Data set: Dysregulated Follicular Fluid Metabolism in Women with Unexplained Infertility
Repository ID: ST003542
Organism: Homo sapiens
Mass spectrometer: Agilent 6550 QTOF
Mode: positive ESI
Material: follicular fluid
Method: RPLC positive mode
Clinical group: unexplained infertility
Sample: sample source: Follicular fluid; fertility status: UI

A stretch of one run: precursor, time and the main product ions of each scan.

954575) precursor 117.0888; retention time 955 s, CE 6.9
-----
  (104.0629 999)
  (117.0873 386)
-----

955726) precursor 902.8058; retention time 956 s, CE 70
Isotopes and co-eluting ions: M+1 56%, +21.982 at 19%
-----
  (112.0442 364)
  (121.0979 256)
  (123.1126 238)
  (124.9962 700)
  (138.9033 185)
  (146.9784 994)
  (182.0680 196)
  (184.0703 999)
  (202.9225 221)
  (235.0016 381)
  (244.0114 185)
  (262.2474 195)
  (265.2617 222)
  (278.9917 522)
  (279.9966 263)
  (280.9987 281)
  (298.0428 246)
  (408.7003 171)
-----

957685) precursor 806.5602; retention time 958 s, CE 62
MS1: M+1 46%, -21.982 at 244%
-----
  (107.0831 48)
  (117.0681 45)
  (124.9975 149)
  (146.9781 111)
  (151.1458 54)
  (157.0963 30)
  (184.0689 999)
  (770.1766 22)
-----

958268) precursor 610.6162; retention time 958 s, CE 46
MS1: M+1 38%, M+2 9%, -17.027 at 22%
-----
  (131.0701 48)
  (159.0679 61)
  (167.0669 66)
  (174.0887 426)
  (175.0928 77)
  (186.0894 76)
  (188.1014 53)
  (192.0983 63)
  (195.0611 334)
  (196.0642 65)
  (200.1023 75)
  (204.0971 45)
  (236.1212 59)
  (281.2893 89)
  (282.2741 970)
  (283.2795 53)
  (309.3202 103)
  (310.3051 999)
-----

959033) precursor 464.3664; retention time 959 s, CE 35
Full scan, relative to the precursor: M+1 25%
-----
  (104.0207 602)
  (107.0831 375)
  (111.0429 241)
  (114.0585 375)
  (120.0862 999)
  (135.0787 691)
  (138.9025 787)
  (149.0193 733)
  (150.0279 263)
  (170.0321 298)
  (177.1025 399)
  (185.0740 278)
  (187.0690 245)
  (240.2274 345)
  (244.1238 381)
  (303.1511 221)
  (311.8401 235)
  (462.2930 330)
-----

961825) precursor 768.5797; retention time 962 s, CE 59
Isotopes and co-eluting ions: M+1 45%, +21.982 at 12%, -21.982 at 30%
-----
  (104.1051 31)
  (105.0656 20)
  (124.9963 203)
  (146.9798 29)
  (184.0700 999)
  (185.0734 103)
  (588.2860 25)
-----

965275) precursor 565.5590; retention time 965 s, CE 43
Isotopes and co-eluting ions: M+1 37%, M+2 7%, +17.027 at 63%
-----
  (281.2890 57)
  (282.2744 880)
  (283.2801 33)
  (309.3200 80)
  (310.3049 999)
-----

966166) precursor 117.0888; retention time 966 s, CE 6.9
-----
  (104.0595 999)
-----

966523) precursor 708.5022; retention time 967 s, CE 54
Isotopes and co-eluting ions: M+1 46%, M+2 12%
-----
  (104.1038 96)
  (105.1066 36)
  (124.9969 208)
  (127.0117 90)
  (152.0561 38)
  (163.1063 38)
  (184.0698 999)
  (185.0732 278)
  (186.0747 119)
  (287.9563 55)
  (307.1001 57)
  (325.8252 37)
  (327.0721 74)
  (383.1356 312)
  (396.1468 42)
  (439.1959 369)
  (495.2598 440)
  (551.3308 53)
-----

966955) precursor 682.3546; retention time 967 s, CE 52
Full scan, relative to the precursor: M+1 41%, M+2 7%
-----
  (102.0887 969)
  (111.0768 904)
  (133.0001 999)
  (133.0958 727)
  (147.1146 557)
  (185.0735 766)
  (199.1668 490)
  (213.1612 449)
  (337.0798 575)
  (356.1645 482)
  (376.1641 450)
  (383.1371 547)
  (390.7303 635)
  (445.2197 542)
  (466.1981 765)
  (526.6082 433)
  (595.4558 511)
  (607.3950 754)
-----

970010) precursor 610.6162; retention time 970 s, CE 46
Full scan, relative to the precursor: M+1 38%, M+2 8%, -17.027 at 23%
-----
  (132.0801 87)
  (139.0741 44)
  (148.0723 41)
  (162.0891 51)
  (174.0882 465)
  (175.0921 129)
  (178.9055 41)
  (195.0614 663)
  (196.0652 150)
  (203.9583 36)
  (227.1157 45)
  (281.2925 122)
  (282.2737 999)
  (305.1556 57)
  (309.3207 150)
  (310.3052 881)
  (355.1945 37)
  (365.1815 72)
-----

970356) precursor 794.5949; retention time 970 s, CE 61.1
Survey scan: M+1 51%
-----
  (104.1060 85)
  (124.9978 178)
  (136.0697 28)
  (136.9304 22)
  (161.1331 21)
  (163.1063 25)
  (166.0590 54)
  (175.0538 27)
  (184.0703 999)
  (185.0756 50)
  (264.2616 56)
  (381.0771 21)
-----

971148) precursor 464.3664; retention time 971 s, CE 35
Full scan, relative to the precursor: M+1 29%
-----
  (104.1056 448)
  (107.0826 576)
  (111.0402 412)
  (114.0884 897)
  (120.0881 714)
  (137.0381 537)
  (138.9037 547)
  (148.0744 533)
  (149.0202 999)
  (159.1192 547)
  (178.9189 470)
  (192.0604 325)
  (213.0448 365)
  (221.0384 681)
  (229.1399 518)
  (243.9279 409)
  (317.1030 331)
  (462.2965 611)
-----

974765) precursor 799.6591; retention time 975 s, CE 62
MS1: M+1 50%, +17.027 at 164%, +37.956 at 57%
-----
  (103.0917 25)
  (104.1046 74)
  (124.9976 253)
  (125.0548 39)
  (146.9778 38)
  (184.0704 999)
  (185.0711 45)
  (209.1153 22)
-----

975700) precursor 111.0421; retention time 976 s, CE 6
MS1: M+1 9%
-----
  (111.0417 999)
  (111.0868 68)
  (111.1100 6)
  (111.4992 15)
-----

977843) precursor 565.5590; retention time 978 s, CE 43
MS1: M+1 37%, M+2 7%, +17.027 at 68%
-----
  (229.1156 22)
  (281.2902 95)
  (282.2736 999)
  (284.2870 33)
  (308.2935 21)
  (309.3189 201)
  (310.3062 953)
  (311.3084 98)
-----

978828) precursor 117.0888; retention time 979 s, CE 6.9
-----
  (102.0538 999)
-----

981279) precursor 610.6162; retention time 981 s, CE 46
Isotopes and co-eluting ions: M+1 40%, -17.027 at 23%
-----
  (104.1062 48)
  (131.0704 52)
  (167.0678 94)
  (174.0872 579)
  (175.0931 72)
  (192.0980 55)
  (195.0615 726)
  (196.0650 100)
  (236.1255 89)
  (281.2880 79)
  (282.2744 928)
  (308.2899 57)
  (309.3202 184)
  (310.3051 999)
  (311.3072 61)
  (327.3300 78)
  (397.2030 71)
  (448.1874 49)
-----

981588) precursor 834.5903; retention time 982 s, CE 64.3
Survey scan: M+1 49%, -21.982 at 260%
-----
  (104.1042 59)
  (107.0472 57)
  (117.0664 54)
  (119.0658 50)
  (124.9981 274)
  (142.9341 61)
  (146.9776 97)
  (147.1114 42)
  (162.9907 49)
  (163.0097 134)
  (166.0582 48)
  (181.0299 57)
  (184.0695 999)
  (185.0734 86)
  (201.1574 52)
  (493.1674 50)
  (518.2818 46)
  (609.2848 37)
-----

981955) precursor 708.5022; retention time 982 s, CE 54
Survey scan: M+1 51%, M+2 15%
-----
  (100.9880 123)
  (104.1049 168)
  (111.0436 101)
  (115.0730 80)
  (121.0468 57)
  (122.0936 71)
  (124.9969 323)
  (149.0564 55)
  (174.0870 59)
  (175.1095 74)
  (184.0697 999)
  (185.0723 375)
  (265.2676 48)
  (299.1275 51)
  (327.0728 93)
  (383.1346 432)
  (439.1949 836)
  (495.2569 682)
-----

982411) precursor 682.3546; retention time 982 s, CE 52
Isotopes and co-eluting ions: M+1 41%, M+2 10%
-----
  (104.1028 265)
  (112.0477 155)
  (121.0989 205)
  (163.0125 188)
  (171.0967 257)
  (183.0421 171)
  (184.0566 303)
  (290.8310 256)
  (304.1950 170)
  (313.1150 197)
  (337.0189 999)
  (348.8179 250)
  (383.1264 153)
  (384.1317 153)
  (393.0782 362)
  (402.7823 292)
  (525.1629 297)
  (581.2299 180)
-----

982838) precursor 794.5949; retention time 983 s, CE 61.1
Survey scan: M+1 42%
-----
  (104.1041 94)
  (124.9987 297)
  (141.0877 78)
  (146.9760 26)
  (149.0550 30)
  (162.9419 26)
  (163.0090 43)
  (166.0591 57)
  (173.0957 29)
  (184.0696 999)
  (185.0713 22)
  (209.1129 66)
  (253.9251 29)
  (417.2424 24)
  (554.3124 24)
  (563.0457 27)
-----

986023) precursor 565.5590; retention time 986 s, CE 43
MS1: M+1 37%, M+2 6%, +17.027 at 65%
-----
  (222.0017 22)
  (281.2895 113)
  (282.2737 767)
  (283.2783 41)
  (309.3211 154)
  (310.3053 999)
  (311.3089 70)
-----

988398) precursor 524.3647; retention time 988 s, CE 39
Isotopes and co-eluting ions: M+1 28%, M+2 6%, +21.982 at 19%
-----
  (104.1052 636)
  (105.1078 25)
  (124.9971 161)
  (184.0697 999)
  (185.0731 22)
-----

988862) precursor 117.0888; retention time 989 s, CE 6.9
-----
  (116.1035 795)
  (117.0547 999)
-----

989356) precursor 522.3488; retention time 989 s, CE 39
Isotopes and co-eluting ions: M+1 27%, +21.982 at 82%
-----
  (102.0895 28)
  (104.1050 732)
  (105.1074 41)
  (124.9978 188)
  (166.0598 96)
  (184.0697 999)
  (185.0732 76)
  (251.0429 44)
-----

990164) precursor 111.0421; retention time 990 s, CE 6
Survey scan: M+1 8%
-----
  (110.0557 12)
  (111.0429 999)
  (111.0782 125)
-----

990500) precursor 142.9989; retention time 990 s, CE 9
-----
  (101.0581 425)
  (111.0418 999)
  (114.0876 398)
  (128.0622 395)
  (130.0757 496)
-----

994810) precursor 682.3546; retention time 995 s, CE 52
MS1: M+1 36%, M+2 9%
-----
  (102.0898 808)
  (120.0552 661)
  (129.0657 781)
  (141.0666 642)
  (143.0631 596)
  (163.0135 594)
  (202.1046 862)
  (260.9185 919)
  (275.9576 741)
  (295.0987 791)
  (336.0200 999)
  (393.0261 774)
  (393.0810 626)
  (404.8232 944)
  (461.7501 688)
  (469.1064 884)
  (493.0973 846)
  (581.2387 591)
-----

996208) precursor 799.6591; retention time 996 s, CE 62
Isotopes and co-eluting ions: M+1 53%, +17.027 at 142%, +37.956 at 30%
-----
  (104.1051 49)
  (105.0677 31)
  (124.9973 214)
  (126.0040 31)
  (146.9782 29)
  (184.0697 999)
  (185.0739 45)
  (186.0741 48)
-----

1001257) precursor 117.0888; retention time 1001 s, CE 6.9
-----
  (117.0532 999)
  (117.0873 580)
-----

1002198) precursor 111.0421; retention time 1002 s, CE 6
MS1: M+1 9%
-----
  (110.0555 65)
  (111.0419 999)
  (111.0772 102)
-----

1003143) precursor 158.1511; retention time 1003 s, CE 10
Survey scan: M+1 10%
-----
  (102.0901 676)
  (103.0503 83)
  (109.0480 80)
  (114.9790 70)
  (131.0703 98)
  (140.0549 41)
  (140.1374 94)
  (142.0698 14)
  (142.1228 58)
  (158.1505 999)
-----

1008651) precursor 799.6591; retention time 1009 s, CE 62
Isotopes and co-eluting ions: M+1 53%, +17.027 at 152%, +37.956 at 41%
-----
  (104.1056 69)
  (124.9970 227)
  (146.9785 21)
  (166.0618 32)
  (184.0698 999)
  (185.0735 92)
-----

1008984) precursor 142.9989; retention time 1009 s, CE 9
-----
  (114.9827 999)
  (127.0509 639)
-----

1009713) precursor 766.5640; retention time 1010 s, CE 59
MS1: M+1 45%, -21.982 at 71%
-----
  (101.0006 36)
  (104.1060 81)
  (124.9957 363)
  (146.9827 36)
  (149.1288 27)
  (162.9420 28)
  (166.0564 46)
  (184.0706 999)
  (185.0728 179)
  (186.0661 62)
  (254.8000 37)
  (265.0803 51)
  (285.1740 28)
  (302.1093 29)
  (352.8479 50)
  (368.1023 57)
  (426.2617 73)
  (517.1700 29)
-----

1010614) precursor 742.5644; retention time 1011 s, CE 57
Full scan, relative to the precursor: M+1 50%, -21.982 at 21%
-----
  (104.1041 137)
  (105.1068 33)
  (109.0998 42)
  (117.0666 32)
  (123.1155 49)
  (124.9961 191)
  (137.1289 57)
  (166.0626 34)
  (184.0697 999)
  (187.0737 39)
  (202.1065 29)
  (223.9513 45)
  (225.0281 38)
  (238.8799 28)
  (259.9849 32)
  (272.9515 28)
  (284.1829 39)
  (545.0847 29)
-----

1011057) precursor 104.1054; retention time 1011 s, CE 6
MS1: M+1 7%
-----
  (103.0527 34)
  (104.1050 999)
-----

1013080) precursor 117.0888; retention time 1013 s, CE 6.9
-----
  (117.0685 999)
-----

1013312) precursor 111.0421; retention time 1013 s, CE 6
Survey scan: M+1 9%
-----
  (110.0550 11)
  (111.0418 999)
  (111.0783 84)
  (111.0987 8)
-----

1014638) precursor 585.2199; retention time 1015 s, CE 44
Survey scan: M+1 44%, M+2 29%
-----
  (102.0895 84)
  (104.1047 918)
  (124.9982 121)
  (166.0591 278)
  (184.0708 180)
  (202.1036 78)
  (213.8842 60)
  (226.0831 78)
  (251.9441 59)
  (270.9586 60)
  (271.1020 46)
  (272.9563 389)
  (273.9645 999)
  (285.1749 46)
  (290.9702 45)
  (297.1177 42)
  (299.1315 63)
  (315.9750 142)
-----

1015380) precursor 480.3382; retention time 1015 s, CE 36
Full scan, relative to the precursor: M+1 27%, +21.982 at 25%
-----
  (102.0831 35)
  (104.1045 966)
  (109.0987 94)
  (123.1136 39)
  (124.9976 999)
  (163.0128 653)
  (166.0598 592)
  (167.0626 52)
  (181.0222 255)
  (184.0699 387)
  (202.1016 60)
  (240.0949 133)
  (254.9890 40)
  (283.2566 44)
  (323.2163 41)
  (419.2438 55)
  (478.3170 76)
  (480.3370 40)
-----

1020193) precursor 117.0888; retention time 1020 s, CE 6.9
-----
  (116.0700 999)
  (117.0685 335)
-----

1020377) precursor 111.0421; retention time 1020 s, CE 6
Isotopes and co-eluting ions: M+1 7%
-----
  (110.0583 20)
  (111.0418 999)
  (111.0773 74)
  (111.1831 13)
-----

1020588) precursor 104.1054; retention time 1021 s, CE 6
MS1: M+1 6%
-----
  (103.0848 106)
  (104.1057 999)
  (104.2905 11)
-----

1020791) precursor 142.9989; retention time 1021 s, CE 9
-----
  (111.0442 656)
  (142.9977 999)
-----

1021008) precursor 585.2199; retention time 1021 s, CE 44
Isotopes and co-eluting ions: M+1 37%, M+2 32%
-----
  (102.0905 121)
  (104.1058 622)
  (134.9262 77)
  (166.0588 182)
  (184.0707 155)
  (197.8859 82)
  (202.1021 111)
  (213.8832 125)
  (214.8936 281)
  (226.8905 92)
  (272.9572 633)
  (273.9637 999)
  (279.9965 86)
  (287.9164 83)
  (290.9662 75)
  (315.9753 91)
  (328.9808 73)
  (477.2040 78)
-----

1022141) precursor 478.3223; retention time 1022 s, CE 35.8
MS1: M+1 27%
-----
  (106.9866 65)
  (114.0882 110)
  (115.0500 114)
  (123.1099 123)
  (124.9980 799)
  (133.0717 99)
  (135.0766 287)
  (136.9279 74)
  (136.9934 237)
  (163.0119 999)
  (164.9815 112)
  (166.0583 270)
  (236.1583 107)
  (244.1997 175)
  (284.1845 175)
  (290.8850 141)
  (327.2206 92)
  (478.3223 139)
-----

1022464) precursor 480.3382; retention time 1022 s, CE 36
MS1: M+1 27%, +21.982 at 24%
-----
  (104.1051 834)
  (106.9879 109)
  (123.1153 74)
  (124.9967 999)
  (125.0181 61)
  (128.1049 57)
  (145.0461 86)
  (148.9805 55)
  (163.0136 389)
  (164.9273 82)
  (166.0593 326)
  (181.0225 312)
  (184.0713 424)
  (202.1062 65)
  (227.1727 55)
  (240.0938 146)
  (241.0974 60)
  (478.3223 65)
-----

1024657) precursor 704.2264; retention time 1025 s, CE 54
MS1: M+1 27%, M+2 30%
-----
  (104.1051 350)
  (124.9982 89)
  (166.0596 66)
  (184.0695 999)
  (185.0744 42)
  (193.9964 30)
  (213.8836 33)
  (214.8887 43)
  (265.2693 28)
  (272.9573 69)
  (273.9635 91)
  (275.9638 44)
  (290.9672 30)
  (308.9347 28)
  (313.2634 44)
  (328.9817 25)
  (420.2498 30)
  (478.3164 39)
-----

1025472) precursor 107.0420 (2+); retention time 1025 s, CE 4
-----
  (109.0730 999)
-----

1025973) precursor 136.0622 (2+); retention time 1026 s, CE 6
-----
  (107.0426 999)
  (107.0796 425)
  (107.7029 132)
  (109.0344 67)
  (118.9889 132)
  (119.0336 499)
  (120.0413 180)
  (121.0853 181)
  (138.0602 374)
  (139.0347 199)
-----

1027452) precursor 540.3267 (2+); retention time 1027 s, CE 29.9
-----
  (104.1049 898)
  (123.1140 345)
  (124.9556 247)
  (129.0529 212)
  (148.1108 201)
  (166.0566 331)
  (184.0679 999)
  (202.1023 263)
  (228.0772 286)
  (242.9933 259)
  (246.0446 890)
  (284.0568 299)
  (306.7523 268)
  (324.0440 189)
  (386.7821 184)
  (437.1949 189)
  (464.2643 236)
  (484.2729 512)
-----

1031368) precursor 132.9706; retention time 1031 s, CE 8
-----
  (113.9616 999)
  (114.9982 160)
  (116.9931 586)
  (132.9715 708)
-----

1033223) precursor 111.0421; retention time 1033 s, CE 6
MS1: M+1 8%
-----
  (111.0416 999)
  (111.0784 197)
  (111.1007 6)
-----

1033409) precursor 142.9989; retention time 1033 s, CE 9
-----
  (100.9534 616)
  (101.0336 417)
  (103.0512 904)
  (103.9531 653)
  (108.0402 98)
  (111.0401 999)
  (131.9572 470)
-----

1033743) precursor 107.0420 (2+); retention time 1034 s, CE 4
-----
  (109.0631 241)
  (109.0926 999)
  (113.0251 205)
-----

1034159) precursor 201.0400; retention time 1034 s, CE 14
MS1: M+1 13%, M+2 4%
-----
  (102.0906 444)
  (102.9222 122)
  (102.9649 122)
  (112.9590 169)
  (113.9758 132)
  (114.9820 871)
  (124.9669 181)
  (128.0151 231)
  (142.0312 97)
  (142.9423 89)
  (142.9973 999)
  (144.0020 130)
  (144.0605 148)
  (145.9309 95)
  (158.9697 94)
  (159.1085 124)
  (183.0515 99)
  (201.0388 212)
-----

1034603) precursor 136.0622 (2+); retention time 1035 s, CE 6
-----
  (101.0161 64)
  (106.0514 14)
  (107.0819 33)
  (119.0332 200)
  (120.0299 8)
  (120.0759 101)
  (136.0600 999)
  (138.0426 20)
  (138.0631 100)
  (139.0470 32)
-----

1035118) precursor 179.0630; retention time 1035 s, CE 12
-----
  (102.0115 53)
  (103.0115 73)
  (104.0066 55)
  (121.0216 999)
  (122.0166 57)
  (162.0465 71)
  (179.0646 73)
-----
